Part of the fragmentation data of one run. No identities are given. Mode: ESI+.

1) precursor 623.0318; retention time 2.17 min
major, >40%: m/z 477.9887 540.0065 623.0322
moderate, 10-40%: m/z 331.9530 351.9604 393.9708 413.9795 415.9702 455.9852 475.9922 541.0067 558.0150
minor, <10%: m/z 289.9424 457.9806

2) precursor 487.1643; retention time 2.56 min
major, >40%: m/z 209.0770 301.0709
moderate, 10-40%: m/z 302.0722
minor, <10%: m/z 145.0380 217.0368 226.0238 240.0627 257.0670 258.0523 267.1120 303.0666 319.0725 424.0966 428.1897

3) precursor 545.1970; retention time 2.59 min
major, >40%: m/z 267.1192
moderate, 10-40%: m/z 265.1013 268.1206
minor, <10%: m/z 136.0025 162.0791 223.0716 225.1461 266.1349 268.0531 269.0969 301.0709 302.0553 440.2546 543.2800

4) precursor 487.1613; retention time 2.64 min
major, >40%: m/z 209.0747 301.0718
moderate, 10-40%: m/z 302.0703
minor, <10%: m/z 182.0527 210.0803 226.0229

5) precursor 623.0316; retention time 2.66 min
major, >40%: m/z 540.0062 623.0330
moderate, 10-40%: m/z 331.9529 393.9702 413.9768 415.9757 455.9893 475.9926 477.9874 541.0079 558.0167
minor, <10%: m/z 125.9863 289.9376 351.9576

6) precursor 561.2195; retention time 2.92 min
major, >40%: m/z 249.0599 387.1291
moderate, 10-40%: m/z 231.0521 250.0636
minor, <10%: m/z 107.0423 180.0640 201.0857 213.0345 232.0553 239.0803 243.1143 248.9962 272.0703 517.2204

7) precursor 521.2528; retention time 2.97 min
major, >40%: m/z 521.2585
moderate, 10-40%: m/z 235.0835 239.0885 307.1120
minor, <10%: m/z 166.0536 221.1204 230.0530 235.0506 239.0632 275.1055 359.1652 401.0851 505.2744 519.2349

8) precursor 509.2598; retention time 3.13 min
major, >40%: m/z 366.2432 491.2576 507.2605 509.2660
moderate, 10-40%: m/z 271.1892 272.1961 366.1886 367.2410 382.2367 489.2466 492.2557 493.2604
minor, <10%: m/z 236.0531 253.1770

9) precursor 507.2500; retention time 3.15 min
major, >40%: m/z 271.1903 272.1969 491.2578 507.2505
moderate, 10-40%: m/z 208.0654 236.0563 252.1692 253.1812 272.1688 366.2409 382.2367 489.2333 492.2459
minor, <10%: m/z 384.2418

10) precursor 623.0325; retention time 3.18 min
major, >40%: m/z 477.9877 540.0063 623.0321
moderate, 10-40%: m/z 331.9482 351.9614 393.9734 413.9762 415.9721 455.9883 475.9943 541.0095 558.0165
minor, <10%: m/z 289.9442 457.9790

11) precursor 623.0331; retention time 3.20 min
major, >40%: m/z 477.9889 540.0043 558.0162 623.0309
moderate, 10-40%: m/z 331.9537 351.9571 393.9697 413.9767 415.9730 455.9840 475.9931 541.0115
minor, <10%: m/z 289.9430 457.9786

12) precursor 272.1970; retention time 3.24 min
major, >40%: m/z 272.2000
minor, <10%: m/z 111.0780 125.0923 172.1199 173.0708 177.0213 189.1559 208.0457 212.1162 213.0690 214.1725 228.1805 242.0996 243.1182

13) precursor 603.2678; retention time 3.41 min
major, >40%: m/z 263.0781 415.1614
moderate, 10-40%: m/z 245.0667 416.1641
minor, <10%: m/z 227.0523 264.0822 281.0905 286.0954

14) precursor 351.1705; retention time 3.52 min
major, >40%: m/z 129.0536 167.0528 167.0831 173.0686 182.0675 183.0703 192.0993 195.0968 207.1062 211.1527 229.0659 246.0816 333.1605 349.1579

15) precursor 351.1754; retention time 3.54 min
major, >40%: m/z 351.1784
minor, <10%: m/z 125.0908 140.0862 141.0661 149.0547 149.0872 157.0372 163.0944 208.1114 305.1965 333.1640 335.2212 349.1484 349.1900

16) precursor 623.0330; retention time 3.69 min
major, >40%: m/z 477.9876 540.0066 623.0308
moderate, 10-40%: m/z 331.9496 351.9588 393.9690 413.9735 415.9734 455.9880 475.9938 541.0146 558.0172
minor, <10%: m/z 289.9413 457.9875

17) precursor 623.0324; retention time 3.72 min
major, >40%: m/z 540.0040 623.0323
moderate, 10-40%: m/z 331.9516 393.9713 413.9757 415.9734 455.9846 475.9933 477.9893 541.0066 558.0173
minor, <10%: m/z 289.9425 351.9601 457.9832

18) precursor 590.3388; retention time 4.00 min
major, >40%: m/z 570.2422
moderate, 10-40%: m/z 251.1878 393.2644 552.2264 568.2301 570.1370 571.2494
minor, <10%: m/z 155.0928 249.1675 500.2613 500.2926 518.3032 534.1774 588.2666

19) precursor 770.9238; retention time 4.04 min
major, >40%: m/z 496.2727 514.2822
moderate, 10-40%: m/z 335.2347 460.2488 461.2512 478.2592 497.2737 498.2734
minor, <10%: m/z 208.0618 336.2352 353.2432 479.2656 515.2876 516.2845

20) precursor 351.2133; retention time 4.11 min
major, >40%: m/z 351.2112
moderate, 10-40%: m/z 349.1876
minor, <10%: m/z 127.0741 135.0806 135.1102 167.0565 169.0993 188.1048 253.1972 287.1857 295.1989 305.1616 320.1865 349.1646

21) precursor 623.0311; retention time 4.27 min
major, >40%: m/z 540.0061 623.0322
moderate, 10-40%: m/z 331.9539 393.9702 413.9774 415.9717 455.9865 475.9925 477.9880 541.0068 558.0159
minor, <10%: m/z 289.9414 351.9582 457.9876

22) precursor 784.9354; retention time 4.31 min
major, >40%: m/z 462.2657 538.2808
moderate, 10-40%: m/z 184.0712 208.0602 337.2504 463.2692 480.2763 498.2900 516.2953 520.2676 539.2847
minor, <10%: m/z 147.9979 413.2682 502.2691

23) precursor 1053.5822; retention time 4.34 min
major, >40%: m/z 538.2768
moderate, 10-40%: m/z 147.9993 337.2486 431.2659 462.2716 502.2592 516.3011 520.2760 538.1887 539.2831 540.2870 560.2654
minor, <10%: m/z 463.2812 574.3121

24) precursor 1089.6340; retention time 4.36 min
major, >40%: m/z 462.2651 502.2977 516.2982 520.3085 538.3154 556.3328 574.3409
moderate, 10-40%: m/z 238.0744 395.2904 463.2630 480.2803 498.2822 557.3386 575.3453

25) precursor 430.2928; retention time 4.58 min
major, >40%: m/z 430.2872
moderate, 10-40%: m/z 428.2550 428.2740
minor, <10%: m/z 120.0828 123.0801 126.0218 157.0785 159.1157 163.1106 171.0729 257.1888 315.1668 393.2446 413.1885

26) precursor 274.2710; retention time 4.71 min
major, >40%: m/z 274.2694
moderate, 10-40%: m/z 106.0821 256.2585
minor, <10%: m/z 95.0742 102.0835 107.0844 127.0333 147.0841 149.1213 195.1391 212.2370 230.2193 230.2474 257.2530

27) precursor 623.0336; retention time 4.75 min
major, >40%: m/z 477.9911 540.0058 623.0307
moderate, 10-40%: m/z 331.9518 351.9600 393.9700 413.9757 415.9682 455.9881 475.9932 541.0133 558.0190
minor, <10%: m/z 290.9254 478.9814

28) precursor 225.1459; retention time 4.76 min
major, >40%: m/z 225.1432
moderate, 10-40%: m/z 207.0258 209.0079 210.1260
minor, <10%: m/z 107.0438 121.0735 163.0663 168.0492 168.0805 169.0321 171.0316 177.0794 194.9864 205.0849

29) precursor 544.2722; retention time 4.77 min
major, >40%: m/z 208.0607 542.2533
moderate, 10-40%: m/z 158.0776 213.1553 229.1588 237.1442 241.1628 303.1230 319.1703 337.2655 395.2191 462.2699 483.6934 526.2545

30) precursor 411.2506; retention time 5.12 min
major, >40%: m/z 173.0936 183.1299 185.1306 196.1280 199.1515 207.1027 221.1181 231.0635 243.1817 305.1483 325.1685 355.2621 409.2131 409.2417

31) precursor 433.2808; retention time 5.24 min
major, >40%: m/z 137.0424
minor, <10%: m/z 109.1031 110.0206 130.0945 131.0869 140.0658 147.1275 159.1049 168.0576 175.1070 199.1555 205.0834 219.1351 431.2861

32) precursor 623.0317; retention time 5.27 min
major, >40%: m/z 540.0067 623.0331
moderate, 10-40%: m/z 331.9550 351.9601 393.9711 413.9753 415.9692 455.9873 475.9944 477.9919 541.0101 558.0162
minor, <10%: m/z 333.9471 353.9567

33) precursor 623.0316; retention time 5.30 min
major, >40%: m/z 477.9905 540.0038 623.0308
moderate, 10-40%: m/z 331.9515 351.9561 393.9698 413.9763 415.9756 455.9857 475.9965 558.0148
minor, <10%: m/z 289.9434 290.9276 541.0063

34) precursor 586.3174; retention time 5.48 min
major, >40%: m/z 105.0647 127.0762 129.0776 137.1245 156.1036 189.0853 261.1043 293.2021 322.2728 335.2124 462.2372 522.2437 568.2878 584.3259

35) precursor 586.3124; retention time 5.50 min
major, >40%: m/z 586.3076
minor, <10%: m/z 119.0879 195.1135 207.1419 238.1064 337.2133 340.2545 346.2670 358.2697 362.2268 568.2708 569.3190 584.1863 584.3019

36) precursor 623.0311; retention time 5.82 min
major, >40%: m/z 477.9880 540.0054 558.0143 623.0317
moderate, 10-40%: m/z 331.9517 351.9586 393.9723 413.9724 415.9694 455.9851 475.9931 541.0034
minor, <10%: m/z 373.9558 478.9711

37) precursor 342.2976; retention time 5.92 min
major, >40%: m/z 327.0757
moderate, 10-40%: m/z 233.0348 251.0435 328.0785
minor, <10%: m/z 152.0574 153.0641 215.0172 228.0937 229.0972

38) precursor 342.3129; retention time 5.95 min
major, >40%: m/z 342.3131
moderate, 10-40%: m/z 327.0745
minor, <10%: m/z 152.0565 153.0641 160.1059 186.1228 215.0216 228.0925 229.0990 233.0340 234.0463 251.0449 327.0137 328.0764

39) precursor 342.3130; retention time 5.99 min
major, >40%: m/z 342.3135
moderate, 10-40%: m/z 327.0749
minor, <10%: m/z 110.1010 137.1299 152.0567 153.0643 163.0616 186.1266 228.0906 229.1004 233.0364 251.0433 328.0752 340.2988

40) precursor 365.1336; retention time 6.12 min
major, >40%: m/z 365.1342
moderate, 10-40%: m/z 104.9939
minor, <10%: m/z 119.0855 121.1002 144.0477 160.0755 175.0072 177.0224 231.0950 243.1002 311.2064 347.3014 348.2958 362.2895

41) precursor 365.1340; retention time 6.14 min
major, >40%: m/z 365.1310
moderate, 10-40%: m/z 104.9934
minor, <10%: m/z 105.0270 129.0556 133.0909 155.0858 163.0757 176.9914 232.1050 243.0811 243.1013 309.2873 315.2160 362.2939

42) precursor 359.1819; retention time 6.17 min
major, >40%: m/z 105.0276 163.0721
moderate, 10-40%: m/z 106.0294 340.3567 341.0818 359.1800
minor, <10%: m/z 163.0416 164.0756 167.0760 203.1340 229.1347 231.1773 259.1532 298.2481

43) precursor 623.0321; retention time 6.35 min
major, >40%: m/z 540.0047 623.0341
moderate, 10-40%: m/z 184.0700 331.9557 393.9694 413.9804 415.9713 455.9874 475.9985 477.9885 558.0132
minor, <10%: m/z 309.9521 457.9790 541.0088

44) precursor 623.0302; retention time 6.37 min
major, >40%: m/z 540.0046 623.0336
moderate, 10-40%: m/z 184.0707 331.9548 351.9548 393.9689 413.9775 415.9704 455.9862 475.9944 477.9904 541.0117 558.0184
minor, <10%: m/z 478.9843

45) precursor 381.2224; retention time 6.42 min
major, >40%: m/z 381.2242
minor, <10%: m/z 95.0751 123.0857 184.0678 185.0677 205.1270 267.0388 282.2495 283.2375 307.1683 379.1682 379.2415 379.2759 379.3084

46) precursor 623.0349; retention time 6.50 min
major, >40%: m/z 477.9867 540.0069 623.0331
moderate, 10-40%: m/z 287.9473 289.9450 331.9542 351.9638 393.9702 413.9798 415.9724 455.9879 475.9952 541.0197 558.0197

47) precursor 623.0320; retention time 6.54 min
major, >40%: m/z 540.0070 623.0303
moderate, 10-40%: m/z 331.9553 393.9696 413.9675 415.9726 455.9869 475.9923 477.9897 558.0179
minor, <10%: m/z 290.9188 351.9582 457.9791 541.0139

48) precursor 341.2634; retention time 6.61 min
major, >40%: m/z 341.2613
minor, <10%: m/z 95.0773 107.0838 135.1161 185.0920 189.1626 202.1241 219.1770 264.2618 308.2608 327.0768 339.2229

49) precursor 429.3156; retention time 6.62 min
major, >40%: m/z 429.3181
moderate, 10-40%: m/z 147.1110
minor, <10%: m/z 125.0918 133.1001 173.1321 199.1472 208.9853 247.1437 247.2607 369.2726 393.3647 403.3258 411.3560 427.3809

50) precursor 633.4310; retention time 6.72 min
major, >40%: m/z 633.4353
moderate, 10-40%: m/z 321.2441 631.3978
minor, <10%: m/z 136.0596 184.0621 193.1530 301.1429 319.1747 321.2124 337.2397 345.2395 401.7751 553.2498 587.4556

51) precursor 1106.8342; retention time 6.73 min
major, >40%: m/z 808.5818 809.5879
moderate, 10-40%: m/z 146.9774 625.5129 749.5084 750.5150
minor, <10%: m/z 184.0677 603.5180 626.5132 627.5133 782.5540 783.5396 808.4564 810.5864

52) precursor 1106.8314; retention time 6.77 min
major, >40%: m/z 808.5860 809.5783
moderate, 10-40%: m/z 146.9773 184.0698 625.5228 626.5223 749.4996 750.5080 809.4935 810.6074
minor, <10%: m/z 164.9923 749.4329 782.5220 782.5832

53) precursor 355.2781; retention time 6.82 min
major, >40%: m/z 355.2779
moderate, 10-40%: m/z 184.0677
minor, <10%: m/z 100.0724 105.0328 133.0891 151.0300 175.1359 187.1301 302.1808 353.2588

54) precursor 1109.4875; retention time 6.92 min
major, >40%: m/z 273.0261 385.1506
moderate, 10-40%: m/z 386.1545
minor, <10%: m/z 274.0302 403.1616

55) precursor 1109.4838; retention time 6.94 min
major, >40%: m/z 273.0259 385.1517
moderate, 10-40%: m/z 274.0291 386.1545
minor, <10%: m/z 291.0380 403.1601 426.1793 782.5770 808.5831

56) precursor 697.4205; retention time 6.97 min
major, >40%: m/z 335.2502
moderate, 10-40%: m/z 184.0750 273.0285 331.2180 333.2396 336.2610 385.1540
minor, <10%: m/z 140.0708 274.0263 332.2268 333.2124 337.0943 337.1932 694.4392

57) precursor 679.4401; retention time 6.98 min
major, >40%: m/z 679.4409
moderate, 10-40%: m/z 184.0650 319.2174 661.4208 677.3502 677.4238
minor, <10%: m/z 105.0705 273.0163 317.1957 335.2610 349.0535 659.4498 662.4481 676.4106

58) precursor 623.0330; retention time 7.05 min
major, >40%: m/z 477.9922 540.0070 623.0334
moderate, 10-40%: m/z 331.9524 351.9611 393.9719 413.9764 415.9706 455.9972 475.9906 541.0086 558.0176
minor, <10%: m/z 287.9439 289.9441

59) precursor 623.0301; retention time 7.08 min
major, >40%: m/z 477.9875 540.0057 623.0305
moderate, 10-40%: m/z 331.9568 351.9579 393.9664 413.9747 415.9695 455.9924 475.9916 558.0150
minor, <10%: m/z 289.9404 292.9211 559.0167

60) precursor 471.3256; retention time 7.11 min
major, >40%: m/z 275.1124 471.3236
minor, <10%: m/z 99.0985 173.1279 177.0487 189.0881 215.1116 217.0996 246.1831 288.1405 333.1397 366.2788 383.3332 469.3378

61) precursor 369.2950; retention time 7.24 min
major, >40%: m/z 369.2941
moderate, 10-40%: m/z 145.0766 147.1094 367.3351
minor, <10%: m/z 105.0622 119.0821 145.1019 173.1305 175.1416 187.1476 201.1594 213.1531 241.1965 255.1993

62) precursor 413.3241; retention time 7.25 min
major, >40%: m/z 413.3220
moderate, 10-40%: m/z 337.2056
minor, <10%: m/z 95.0788 121.0947 159.1175 161.1346 163.0131 175.1419 181.0234 319.1839 327.0709 338.2055 369.1346 411.2452

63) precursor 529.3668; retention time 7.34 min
major, >40%: m/z 319.1355 529.3680
moderate, 10-40%: m/z 471.3611
minor, <10%: m/z 119.0777 120.9695 159.1067 261.1241 320.1043 320.1473 321.1422 391.3165 472.3797 478.3184 527.2861

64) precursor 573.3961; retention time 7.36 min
major, >40%: m/z 573.3948
moderate, 10-40%: m/z 363.1649 515.3869
minor, <10%: m/z 140.0642 151.1405 184.0704 255.2041 305.1492 337.2053 369.2113 448.2643 489.3178 516.3955 570.4072

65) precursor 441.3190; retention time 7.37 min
major, >40%: m/z 441.3164
minor, <10%: m/z 173.1307 180.0622 189.1540 231.0479 231.0815 258.0421 258.1588 344.2735 383.3086 384.2985 406.3470 424.3492 425.3427

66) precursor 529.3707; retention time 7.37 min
major, >40%: m/z 529.3705
moderate, 10-40%: m/z 319.1360 471.3711
minor, <10%: m/z 161.1343 175.1485 177.0795 184.0699 228.9767 261.1278 269.2097 320.1217 346.2666 472.2678 527.3381

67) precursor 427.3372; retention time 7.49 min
major, >40%: m/z 427.3365
minor, <10%: m/z 96.0861 120.0781 121.0944 159.1207 160.1240 161.1257 163.1111 166.0831 273.0327 411.3527 424.4843 425.1913 425.2606

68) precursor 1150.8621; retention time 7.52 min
major, >40%: m/z 184.0697 808.5823 809.5913
moderate, 10-40%: m/z 146.9784 625.5315 749.5103 750.5063 782.5701 810.5914
minor, <10%: m/z 625.4853 626.5225 782.4581 783.5800 784.5775

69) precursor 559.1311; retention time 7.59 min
major, >40%: m/z 559.1287
minor, <10%: m/z 133.0932 172.0961 187.1538 225.0370 227.0385 299.0584 301.0423 301.0665 305.0167 356.0764 357.0652 444.2675 556.3386

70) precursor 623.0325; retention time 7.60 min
major, >40%: m/z 540.0084 623.0334
moderate, 10-40%: m/z 331.9473 353.9523 393.9626 413.9810 415.9714 455.9851 475.9880 477.9866 541.0128 558.0145
minor, <10%: m/z 184.0685 290.9253

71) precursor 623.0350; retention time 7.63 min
major, >40%: m/z 540.0074 623.0314
moderate, 10-40%: m/z 291.9395 331.9528 393.9730 413.9775 415.9705 455.9889 476.0022 477.9904 541.0198 558.0188
minor, <10%: m/z 329.9557 373.9611

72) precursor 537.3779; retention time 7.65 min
major, >40%: m/z 225.1071 537.3707
moderate, 10-40%: m/z 335.2070 335.2496 535.3210 535.3763
minor, <10%: m/z 167.0518 193.1204 223.0494 256.2481 257.1588 285.0021 494.3709 518.4857

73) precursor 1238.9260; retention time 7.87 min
major, >40%: m/z 808.5807 809.5836
moderate, 10-40%: m/z 184.0733 749.5026 750.5193 782.5681 810.5634
minor, <10%: m/z 625.5131 750.4699 783.5840 786.6010 808.4229 808.4691 811.6094

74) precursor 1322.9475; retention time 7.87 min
major, >40%: m/z 808.5810 809.5848
moderate, 10-40%: m/z 749.5055 810.5876
minor, <10%: m/z 750.5067

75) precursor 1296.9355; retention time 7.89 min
major, >40%: m/z 782.5646 783.5679
moderate, 10-40%: m/z 184.0711 723.4905 784.5712
minor, <10%: m/z 599.4991 724.5046 780.5483 786.5947 808.5798 809.5809

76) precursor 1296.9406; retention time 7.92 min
major, >40%: m/z 782.5664 783.5737
moderate, 10-40%: m/z 184.0723 723.4935 784.5776 786.5947 808.5878 809.5857
minor, <10%: m/z 724.4948 749.4922 780.5486 782.4190 783.4731 785.5640

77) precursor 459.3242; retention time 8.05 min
major, >40%: m/z 459.3215
moderate, 10-40%: m/z 149.0207 456.3561 457.2902
minor, <10%: m/z 125.0923 138.1187 147.1149 175.1479 177.0874 196.9918 287.2420 301.2142 302.2288 457.3441

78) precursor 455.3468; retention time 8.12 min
major, >40%: m/z 413.2643
moderate, 10-40%: m/z 189.0121 301.1403 413.1945 414.2692 455.3450
minor, <10%: m/z 97.0983 109.0959 174.1295 187.1416 302.1284 414.2282 452.5267 453.3012

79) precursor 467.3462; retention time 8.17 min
major, >40%: m/z 467.3454
moderate, 10-40%: m/z 411.2463
minor, <10%: m/z 107.0763 121.0967 131.0881 195.1353 214.2508 256.2249 270.3087 411.1688 412.2520 425.3349 465.2871 465.3343

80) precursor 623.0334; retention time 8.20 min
major, >40%: m/z 477.9865 540.0048 623.0306
moderate, 10-40%: m/z 245.9417 274.9334 373.9688 393.9673 395.9657 413.9533 415.9757 455.9732 475.9784 558.0154 620.4869

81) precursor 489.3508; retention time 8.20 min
major, >40%: m/z 233.1107
moderate, 10-40%: m/z 361.1981
minor, <10%: m/z 121.0964 144.0986 149.0167 183.1366 192.1043 234.1200 235.1059 362.1886 417.2662 473.2906 486.4900 487.3858

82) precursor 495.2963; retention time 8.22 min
major, >40%: m/z 495.2998
moderate, 10-40%: m/z 493.3487
minor, <10%: m/z 135.0791 138.0075 163.1095 225.1111 226.1344 235.1253 270.3127 327.0738 455.3244 492.3301 492.3699 493.2350

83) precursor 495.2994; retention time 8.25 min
major, >40%: m/z 495.2930
moderate, 10-40%: m/z 225.0911 225.1074 270.3115 298.3456 315.1404 492.3626 493.3471 493.3935
minor, <10%: m/z 95.0787 226.1110 242.2853 299.2469 360.3250

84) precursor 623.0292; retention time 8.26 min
major, >40%: m/z 540.0084 623.0277
moderate, 10-40%: m/z 289.9423 331.9516 393.9700 413.9753 415.9751 455.9801 475.9852 477.9881 541.0073 558.0157 620.4728
minor, <10%: m/z 539.9130

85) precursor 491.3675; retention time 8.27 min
major, >40%: m/z 489.3655 491.3702
moderate, 10-40%: m/z 147.1264 196.1028 225.1070 233.1061 242.2715 270.3148 298.3521 361.1982 452.3286 453.3094 489.2917 489.4159

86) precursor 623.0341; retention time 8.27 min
major, >40%: m/z 477.9875 540.0073 623.0347
moderate, 10-40%: m/z 289.9388 331.9525 393.9722 413.9785 415.9684 455.9881 475.9886 541.0089 558.0170 621.4331 621.4675

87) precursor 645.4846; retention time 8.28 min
major, >40%: m/z 645.4924
moderate, 10-40%: m/z 643.4500 643.5299
minor, <10%: m/z 189.1042 225.0522 233.1803 317.1746 324.3141 349.2536 417.2212 642.6289 643.2415 643.2974 643.3737

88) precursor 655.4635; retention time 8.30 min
major, >40%: m/z 619.4874
moderate, 10-40%: m/z 321.2375 322.2420 620.4984 621.4890 655.4613
minor, <10%: m/z 617.4488 619.3649 622.5060 652.5276 653.4017 653.4439 653.4827

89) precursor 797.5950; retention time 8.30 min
major, >40%: m/z 184.0699
moderate, 10-40%: m/z 146.9743
minor, <10%: m/z 185.0733 413.2639 625.5171 749.5064 750.5192 782.5807 786.6023 787.6160 797.5901

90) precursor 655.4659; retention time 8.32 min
major, >40%: m/z 321.2409 619.4888
moderate, 10-40%: m/z 620.4908 621.4923 655.4749
minor, <10%: m/z 322.2260 493.3603 653.4638 653.5185

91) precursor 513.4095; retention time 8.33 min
major, >40%: m/z 513.4072
moderate, 10-40%: m/z 471.3741 511.3007 511.3413 511.3985
minor, <10%: m/z 105.1046 170.9989 173.1283 175.0032 233.1125 256.2342 261.1094 261.1426 284.2632

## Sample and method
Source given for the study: animalia
Instrument: maXis
Preparation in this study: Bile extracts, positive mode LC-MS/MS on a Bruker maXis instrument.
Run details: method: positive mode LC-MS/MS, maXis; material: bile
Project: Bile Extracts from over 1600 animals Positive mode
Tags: Bile Acids, Animals, Bile Salts
